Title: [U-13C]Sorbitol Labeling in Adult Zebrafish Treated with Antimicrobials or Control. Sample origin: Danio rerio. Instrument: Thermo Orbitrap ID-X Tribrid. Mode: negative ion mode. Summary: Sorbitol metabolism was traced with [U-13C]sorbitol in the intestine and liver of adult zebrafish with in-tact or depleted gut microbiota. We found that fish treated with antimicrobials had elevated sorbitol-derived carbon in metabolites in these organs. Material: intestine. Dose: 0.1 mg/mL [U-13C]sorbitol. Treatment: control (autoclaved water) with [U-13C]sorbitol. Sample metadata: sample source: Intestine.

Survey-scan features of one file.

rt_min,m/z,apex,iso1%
16.90,89.024,1.4e5,-
16.92,119.035,6.8e5,-
16.92,112.986,3.8e5,-
16.94,141.017,6.4e5,-
17.00,119.035,6.8e5,3
17.00,89.025,1.5e5,-
17.03,119.035,6.9e5,-
17.06,89.024,1.4e5,-
17.07,112.986,4.2e5,-
17.12,174.957,2.4e6,-
17.14,141.017,6.5e5,-
17.17,119.035,7.1e5,-
17.17,156.946,2.9e5,-
17.20,112.986,4.1e5,-
17.21,174.957,2.5e6,-
17.22,89.024,1.4e5,-
17.23,156.946,2.7e5,-
17.28,156.946,2.8e5,-
17.29,112.986,4.2e5,-
17.37,156.946,2.9e5,1
17.40,112.986,4.1e5,-
17.41,119.035,7.0e5,-
17.44,119.035,6.6e5,-
17.45,89.024,1.4e5,-
17.48,174.957,2.5e6,-
17.48,156.946,2.6e5,-
17.49,119.035,6.9e5,3
17.49,112.986,3.9e5,1
17.51,112.986,4.1e5,-
17.55,89.024,1.4e5,-
17.60,112.986,4.2e5,-
17.64,89.024,1.4e5,0
17.75,174.957,2.4e6,-
17.75,112.986,4.2e5,-
17.77,156.946,2.6e5,0
17.81,320.063,1.8e5,7
17.95,112.986,3.9e5,-
17.96,156.946,2.6e5,-
17.96,89.024,1.4e5,-
18.00,112.986,4.1e5,-
18.04,119.035,7.0e5,-
18.04,156.946,2.7e5,-
18.07,89.024,1.4e5,-
18.08,112.986,4.1e5,1
18.11,119.035,6.7e5,-
18.11,89.024,1.4e5,-
18.12,141.017,5.9e5,-
18.21,112.986,4.0e5,-
18.27,119.035,7.0e5,-
18.32,112.986,4.1e5,-
18.32,89.024,1.4e5,-
18.35,112.986,3.9e5,-
18.36,89.025,1.4e5,-
18.43,89.024,1.4e5,-
18.46,112.986,4.0e5,-
18.48,112.986,4.1e5,-
18.54,156.946,2.3e5,-
18.54,89.024,1.4e5,-
18.59,89.024,1.4e5,1
18.60,238.892,6.8e5,-
18.63,112.986,4.0e5,-
18.77,89.024,1.4e5,-
18.83,112.986,4.2e5,-
18.84,156.946,2.4e5,-
18.86,119.035,7.0e5,-
18.89,156.946,2.4e5,1
18.91,174.957,2.3e6,-
18.91,89.024,1.5e5,-
18.93,156.946,2.6e5,1
18.94,119.035,6.7e5,3
18.94,89.025,1.4e5,1
18.97,112.986,4.1e5,-
18.97,89.024,1.4e5,-
19.02,119.035,7.1e5,-
19.05,156.946,2.4e5,-
19.05,89.024,1.4e5,-
19.17,89.024,1.5e5,-
19.19,112.986,4.4e5,-
19.21,112.986,3.9e5,-
19.22,89.024,1.5e5,-
19.26,89.025,1.4e5,-
19.28,119.035,7.1e5,-
19.34,119.035,7.0e5,3
19.36,89.024,1.5e5,-
19.38,112.986,4.3e5,-
